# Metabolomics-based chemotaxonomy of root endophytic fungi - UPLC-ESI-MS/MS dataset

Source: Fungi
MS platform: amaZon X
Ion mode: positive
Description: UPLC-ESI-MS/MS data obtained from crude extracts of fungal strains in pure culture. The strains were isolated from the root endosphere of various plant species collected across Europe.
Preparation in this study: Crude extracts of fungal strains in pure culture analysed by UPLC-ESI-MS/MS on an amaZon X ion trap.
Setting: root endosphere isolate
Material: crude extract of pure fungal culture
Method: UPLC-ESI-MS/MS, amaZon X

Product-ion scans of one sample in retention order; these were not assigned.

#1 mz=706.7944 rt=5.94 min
strong (>30%): 560.338 561.392
medium (5-30%): 398.301 399.332 562.209 380.337

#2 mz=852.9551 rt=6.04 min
strong (>30%): 706.410 707.385
medium (5-30%): 398.325 708.395 399.322

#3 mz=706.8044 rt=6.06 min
strong (>30%): 560.352 398.306 561.321
medium (5-30%): 399.299 380.374 562.344
weak (<5%): 366.326

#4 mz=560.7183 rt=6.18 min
strong (>30%): 398.319 399.302
medium (5-30%): 542.325 380.286
weak (<5%): 400.308 524.201 381.343 543.152 541.099

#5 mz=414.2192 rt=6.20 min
strong (>30%): 396.278 397.275
medium (5-30%): 398.324 382.305 394.285 412.240 395.159 383.291
weak (<5%): 279.085 143.009

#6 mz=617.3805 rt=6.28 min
strong (>30%): 575.007 547.050
medium (5-30%): 576.035 548.081
weak (<5%): 577.045 549.058

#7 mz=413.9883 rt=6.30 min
strong (>30%): 396.302 412.284 397.305
medium (5-30%): 384.305 267.199 398.225 395.057 394.120 135.116 382.295 173.126
weak (<5%): 171.096 368.999 209.100

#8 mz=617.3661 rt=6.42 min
strong (>30%): 575.033 547.060
medium (5-30%): 576.006 548.051 549.066
weak (<5%): 577.041 599.021 600.953 600.031

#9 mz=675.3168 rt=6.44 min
strong (>30%): 615.015 657.084 631.066 655.988 613.038 603.386 657.882
medium (5-30%): 629.140 541.220 313.033 611.029 644.960 389.273 630.093

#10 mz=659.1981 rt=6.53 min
strong (>30%): 657.244 640.934 642.032 341.055 640.129 642.522 641.224 643.098 624.983 614.997 598.923 621.315 583.047 567.118

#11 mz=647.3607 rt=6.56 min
strong (>30%): 629.274 603.256 604.259
medium (5-30%): 611.197 630.253 601.319 557.299 629.982 619.205 585.215 517.024 613.047 586.249 612.199

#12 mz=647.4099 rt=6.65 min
strong (>30%): 603.229 629.312 630.245 604.248
medium (5-30%): 575.260 557.346 628.111 601.317 611.168 605.307 585.265 500.291 615.046 558.335

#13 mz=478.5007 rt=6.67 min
strong (>30%): 459.132 380.360 381.306 461.185
medium (5-30%): 447.817 419.225 460.302 419.980 421.023 461.931 388.131 463.023 440.993 419.020

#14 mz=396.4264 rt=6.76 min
strong (>30%): 166.180 164.109 152.151 157.105
medium (5-30%): 150.138 325.274 381.263 171.111 213.160 380.227 142.086 178.140 143.067 378.259

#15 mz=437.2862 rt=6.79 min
strong (>30%): 421.038 409.035 418.997 375.979 418.127 390.972
medium (5-30%): 406.932 390.001 423.054 420.067 393.992 422.004 403.015 407.125

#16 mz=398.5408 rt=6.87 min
strong (>30%): 253.119 327.287 157.121 197.209 145.064 168.178 384.285 147.006 380.352 127.991 352.085
medium (5-30%): 130.084 225.074 205.178

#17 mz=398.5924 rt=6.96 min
strong (>30%): 383.214 157.154 253.256 327.314 382.341 368.144 396.336 327.085 159.066 131.109 142.017 197.073 328.229 143.116

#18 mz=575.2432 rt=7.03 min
strong (>30%): 557.030 544.995 505.047 558.017 515.046 528.994 547.060 546.047
medium (5-30%): 506.073 516.069 532.983 560.060 542.018 548.061

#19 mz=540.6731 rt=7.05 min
strong (>30%): 440.284 441.371
medium (5-30%): 380.368 523.282 381.348 519.223 524.215 506.132
weak (<5%): 483.134 356.085 522.289 247.147 516.040 466.680

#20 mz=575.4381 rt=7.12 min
strong (>30%): 559.158 556.976 517.027 558.060 529.071 441.161
medium (5-30%): 515.009 545.025 558.309 505.022 534.059 528.003 516.009 529.938

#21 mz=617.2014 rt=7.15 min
strong (>30%): 575.057 573.962 597.995 599.016 576.036 559.008
medium (5-30%): 557.017 547.029 600.040 556.011 548.100 558.054 601.063 572.275

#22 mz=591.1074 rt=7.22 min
strong (>30%): 573.036 531.050 574.036
medium (5-30%): 532.028 575.073 533.040 393.180 549.139 548.059
weak (<5%): 546.145 322.143 529.089 506.389 514.100

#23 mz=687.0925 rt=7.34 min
strong (>30%): 355.041
medium (5-30%): 356.013 323.024

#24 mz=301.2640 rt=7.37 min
strong (>30%): 272.017 273.032 242.991
medium (5-30%): 242.011 244.004 273.961 265.160
weak (<5%): 257.002 258.009 283.112 285.147 121.147 229.804 245.181

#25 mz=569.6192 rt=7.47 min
strong (>30%): 509.297 510.244
medium (5-30%): 353.197 509.542 511.240
weak (<5%): 354.228

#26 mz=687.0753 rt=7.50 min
strong (>30%): 669.068 670.207 625.183 667.872 614.207 615.742 643.197 639.107 354.994 668.141 664.209 658.248 322.085 668.522

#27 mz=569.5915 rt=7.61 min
strong (>30%): 509.265 510.265
medium (5-30%): 353.149
weak (<5%): 553.171 552.259 550.091 354.218 511.205

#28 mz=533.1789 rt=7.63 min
strong (>30%): 515.047 516.048
medium (5-30%): 487.098 517.108 496.982 466.804 503.069 514.034 471.015 436.141 469.916 454.140 466.036 352.089

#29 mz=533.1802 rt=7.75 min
strong (>30%): 505.059 475.014 515.012 473.025 503.014 516.031 476.028 487.980
medium (5-30%): 506.054 518.012 491.134 474.049 499.972 489.998

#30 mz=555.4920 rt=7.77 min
strong (>30%): 539.997
medium (5-30%): 511.190 537.237 514.019 518.094 513.078 539.041 483.253 495.248 459.083 510.324 508.148 457.949 528.992

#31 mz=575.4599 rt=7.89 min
strong (>30%): 557.043 547.069 560.003 517.015 558.011 514.077 529.089 515.045 518.033 532.987
medium (5-30%): 542.042 548.053 531.993 559.031

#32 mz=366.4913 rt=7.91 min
strong (>30%): 349.119 347.187 329.171 337.239 267.087 348.161
medium (5-30%): 251.077 276.053 346.214 203.084 303.116 352.703 163.959 216.834

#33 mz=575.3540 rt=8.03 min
strong (>30%): 557.076 515.023 544.980 533.115 558.370 531.164 558.111 529.262
medium (5-30%): 461.231 546.973 517.992 556.298 515.906 519.205

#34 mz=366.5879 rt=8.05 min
strong (>30%): 331.303 230.991 306.992 175.145 349.216 274.175 256.959 187.115 297.084 322.084 304.964 165.147 250.960 311.209

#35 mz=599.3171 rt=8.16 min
strong (>30%): 557.041 529.040 556.074 558.012
medium (5-30%): 530.052 559.032 555.091
weak (<5%): 580.944 531.017

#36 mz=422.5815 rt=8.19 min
strong (>30%): 257.021
medium (5-30%): 229.041 258.036 247.054 376.177 351.060 369.151 295.109
weak (<5%): 405.180

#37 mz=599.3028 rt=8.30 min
strong (>30%): 510.288 509.296 557.023
medium (5-30%): 511.276 558.025 529.007 556.004 353.166 583.004 354.154 580.989 552.961 580.207 559.061

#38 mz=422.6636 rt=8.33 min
strong (>30%): 257.035 229.094 405.128 326.978
medium (5-30%): 386.875 272.118 258.126 392.163 363.216 378.082 403.146 327.945 401.803 393.264

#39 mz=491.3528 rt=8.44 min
strong (>30%): 472.996 476.013 446.964 462.027 448.043 445.010 476.993 474.062 472.144
medium (5-30%): 444.023 432.978 463.064 460.931 473.255

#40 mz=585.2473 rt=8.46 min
strong (>30%): 567.051 515.036 557.059
medium (5-30%): 568.096 516.050 558.083 569.042 543.039 542.110 539.086 545.052
weak (<5%): 544.068 523.135 566.000

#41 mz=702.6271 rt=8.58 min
strong (>30%): 541.204 441.169
medium (5-30%): 542.187 244.122 395.161 280.081 423.167 262.042 543.198 281.110 442.183 683.090
weak (<5%): 660.138 234.109

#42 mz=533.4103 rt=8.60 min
strong (>30%): 415.221 500.278 400.025
medium (5-30%): 473.160 471.083 515.053 336.986 469.064 514.169 416.220 497.998 475.071 524.764 516.031

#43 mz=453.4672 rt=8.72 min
strong (>30%): 434.243 437.297 435.127 349.334 308.178 419.214 306.991 175.102 395.130 433.495 353.053
medium (5-30%): 429.991 321.885 319.148

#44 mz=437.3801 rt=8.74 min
strong (>30%): 271.061 303.076 257.070 404.110
medium (5-30%): 420.209 272.079 377.222 304.065 419.017 378.277 161.080 421.213 243.113 375.290

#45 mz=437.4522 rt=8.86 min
strong (>30%): 257.025 303.069 258.053
medium (5-30%): 405.711 377.175 271.066 421.172 230.054 291.207 161.108 343.011 419.260 361.053 328.087

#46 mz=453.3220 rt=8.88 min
strong (>30%): 435.244 436.200 434.130 407.193 347.113 345.979 422.160 279.124 359.098 437.195 404.303 322.156 388.896 283.147

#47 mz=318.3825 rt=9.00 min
strong (>30%): 300.247 282.292
medium (5-30%): 301.280 283.281 265.239
weak (<5%): 270.281 264.243 252.296

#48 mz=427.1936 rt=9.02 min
strong (>30%): 245.155 173.084
medium (5-30%): 246.142 174.095
weak (<5%): 243.198 147.122 244.259 297.174

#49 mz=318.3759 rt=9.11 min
strong (>30%): 300.291 282.200
medium (5-30%): 283.301 180.991 237.095 249.867 219.084 238.962 273.084 231.116 300.945 112.991 261.022 301.328

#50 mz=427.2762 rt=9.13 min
strong (>30%): 245.195 173.077
medium (5-30%): 409.169 390.210 398.257 333.219 408.247 411.088 174.080 407.272 380.328 297.206 382.299 243.295

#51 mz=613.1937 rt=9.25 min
strong (>30%): 595.128 566.113 570.967 596.126 593.984
medium (5-30%): 553.046 572.002 583.203 507.342 594.795 541.075 594.156 411.804 342.178

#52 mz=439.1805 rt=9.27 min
strong (>30%): 161.071
medium (5-30%): 421.238 162.135 279.110 280.185 145.032 182.124 363.147 422.289
weak (<5%): 267.101 347.078 229.103 418.022 437.113

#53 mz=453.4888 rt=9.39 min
strong (>30%): 175.087 394.162 435.288
medium (5-30%): 434.260 428.966 395.054 422.219 432.239 279.133 392.322 345.959 336.150 307.254 431.090

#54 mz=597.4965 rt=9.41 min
strong (>30%): 555.050 556.061
medium (5-30%): 554.093 557.037 565.019 539.073 580.996

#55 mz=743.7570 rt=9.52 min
strong (>30%): 713.300 569.151 714.327
medium (5-30%): 539.150 570.186 551.155 683.313 513.194 395.094 394.031 567.207 540.181 509.218 365.091

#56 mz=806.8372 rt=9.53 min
strong (>30%): 742.323 743.248
medium (5-30%): 744.308

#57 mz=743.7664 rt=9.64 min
strong (>30%): 713.309 569.198 714.272
medium (5-30%): 539.174 570.213 725.249 567.157 683.280 551.174 715.310 695.298 541.182 540.174 620.150

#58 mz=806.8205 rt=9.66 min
strong (>30%): 742.306 743.278
medium (5-30%): 744.297

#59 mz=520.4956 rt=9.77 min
strong (>30%): 502.285
medium (5-30%): 503.262 184.021
weak (<5%): 504.368

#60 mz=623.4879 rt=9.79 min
strong (>30%): 349.077 419.145 469.166
medium (5-30%): 581.030 605.052 573.961 553.033 594.906 607.014 299.094 576.005 604.062 577.185 592.182

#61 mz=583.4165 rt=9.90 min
strong (>30%): 541.053 565.014 542.037
medium (5-30%): 566.034 523.046
weak (<5%): 543.030 523.994 550.012

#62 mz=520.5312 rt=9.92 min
strong (>30%): 502.258 184.040 503.237
medium (5-30%): 489.201 448.222 511.491 415.257 376.057 481.194 504.256 501.244 503.433 426.981 500.980

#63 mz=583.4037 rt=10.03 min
strong (>30%): 541.046 565.025 542.056
medium (5-30%): 566.063 551.023 523.052 543.068 567.014
weak (<5%): 557.079 524.094 552.019 531.971

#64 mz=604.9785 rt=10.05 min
strong (>30%): 585.220 581.634 405.060 483.448 586.032 339.180 561.204 489.112 571.272 540.132 545.180 486.974 587.018 405.299

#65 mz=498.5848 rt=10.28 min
strong (>30%): 480.358 481.357
medium (5-30%): 457.122 467.229 236.171 458.124
weak (<5%): 478.382 482.345 468.163 479.342

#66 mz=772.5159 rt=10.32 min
strong (>30%): 742.239 743.217 609.107 610.113
medium (5-30%): 713.214 414.088 413.094 725.255 755.281 598.116 724.230 757.214 754.257 744.261

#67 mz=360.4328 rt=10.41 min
strong (>30%): 342.181 332.164
medium (5-30%): 343.186 175.163 186.068 177.156 333.170
weak (<5%): 170.055 156.027

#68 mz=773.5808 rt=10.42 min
strong (>30%): 742.233 743.222 609.106 610.101
medium (5-30%): 713.218 414.100 413.093 744.195 416.088 724.208 599.186 611.159 745.234 725.232

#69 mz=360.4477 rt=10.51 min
strong (>30%): 342.179 332.210
medium (5-30%): 343.156 175.175 177.150 186.065 170.108
weak (<5%): 333.184 203.175 205.208

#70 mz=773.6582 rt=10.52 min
strong (>30%): 742.246 743.212 609.095 610.124 744.243
medium (5-30%): 413.116 662.304 416.092 713.256 661.330 414.148 757.254 691.386 596.133

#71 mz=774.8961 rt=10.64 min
strong (>30%): 742.288 743.249 609.110 610.101 416.114 744.289 413.095
medium (5-30%): 745.204 598.156 414.089 611.122 724.240 754.242 755.261

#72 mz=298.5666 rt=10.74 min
strong (>30%): 279.303 199.115 184.051
medium (5-30%): 268.111 209.110 129.048

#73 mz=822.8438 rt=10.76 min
strong (>30%): 661.253 384.163 645.220 400.132 662.224
medium (5-30%): 561.200 545.160 385.185 646.259 401.170 562.212 266.071 663.190 282.085

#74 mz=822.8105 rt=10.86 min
strong (>30%): 764.313 765.266 661.243
medium (5-30%): 663.250 384.124 645.241 400.140 766.284 662.280 561.244 402.177 563.205 599.268 603.185

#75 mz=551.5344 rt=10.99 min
strong (>30%): 425.224 465.201 273.122 299.148 393.129 343.121 287.179 349.107
medium (5-30%): 394.168 300.114 466.259 274.100 533.269 199.048

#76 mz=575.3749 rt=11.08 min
strong (>30%): 455.310
medium (5-30%): 456.310 495.294 496.251
weak (<5%): 471.341 239.047 457.334

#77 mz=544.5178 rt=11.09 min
strong (>30%): 377.289 463.221
medium (5-30%): 393.297 378.314 465.171 529.299 464.205 411.266 175.149 269.170 375.196 412.299
weak (<5%): 233.244 526.053

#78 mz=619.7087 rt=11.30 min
strong (>30%): 499.305
medium (5-30%): 500.293 539.383 501.364
weak (<5%): 540.304 561.314

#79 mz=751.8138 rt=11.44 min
strong (>30%): 631.381 632.378
medium (5-30%): 709.300 710.382 711.270 633.379 734.282

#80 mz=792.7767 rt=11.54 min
strong (>30%): 631.222 531.217 559.195 384.126 645.235 370.137
medium (5-30%): 632.243 545.192 560.142 532.153 646.187 266.064 298.082 385.118

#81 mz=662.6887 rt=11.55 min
strong (>30%): 549.248 336.140
medium (5-30%): 449.231 550.228 337.158 218.080 354.155 364.168 450.230
weak (<5%): 578.268

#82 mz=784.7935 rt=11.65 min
strong (>30%): 262.111 244.082 523.200
medium (5-30%): 234.139 541.170 362.183 263.121 623.244 245.112 495.114 524.232 756.325 441.194
weak (<5%): 280.099

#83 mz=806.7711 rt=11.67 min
strong (>30%): 645.205 384.148 545.187
medium (5-30%): 646.209 385.144 546.168 266.109 647.263 402.208 284.118

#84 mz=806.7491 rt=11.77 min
strong (>30%): 645.231 384.168 545.220 646.218
medium (5-30%): 385.156 266.121 546.242 647.228 284.113 402.174
weak (<5%): 386.160

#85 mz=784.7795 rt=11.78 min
strong (>30%): 262.111 244.114
medium (5-30%): 523.233 362.141 541.143 234.063 263.106 756.350 524.212 245.132 280.140 495.108 623.151 624.205

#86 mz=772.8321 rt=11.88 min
strong (>30%): 611.255 384.151 645.237 350.170 511.228 612.255
medium (5-30%): 385.147 646.255 545.206 266.107 512.191 351.208 613.288 402.209

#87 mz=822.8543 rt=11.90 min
strong (>30%): 661.227 561.181 400.151
medium (5-30%): 662.219 562.167 401.140 402.130 663.200 563.202
weak (<5%): 792.295

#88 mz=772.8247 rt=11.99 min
strong (>30%): 611.261 384.168 511.226 645.235 350.192
medium (5-30%): 612.210 385.160 545.206 646.206 512.257 266.118 351.173 613.214
weak (<5%): 546.201

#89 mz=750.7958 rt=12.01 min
strong (>30%): 262.111 244.110 228.119
medium (5-30%): 210.204 489.223 709.310 263.089 507.190 710.362 245.134 523.255 722.407 541.170 589.272

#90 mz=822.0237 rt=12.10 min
strong (>30%): 659.290 398.191 660.233
medium (5-30%): 384.203 559.211 820.374 399.185 661.211 545.255 560.204 400.164 385.184 266.113
weak (<5%): 546.244

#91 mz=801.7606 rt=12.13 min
strong (>30%): 784.338
medium (5-30%): 785.318 244.136 263.126 262.101 258.134 245.139 799.368 276.098
weak (<5%): 259.174 277.125 795.529 771.275 538.202
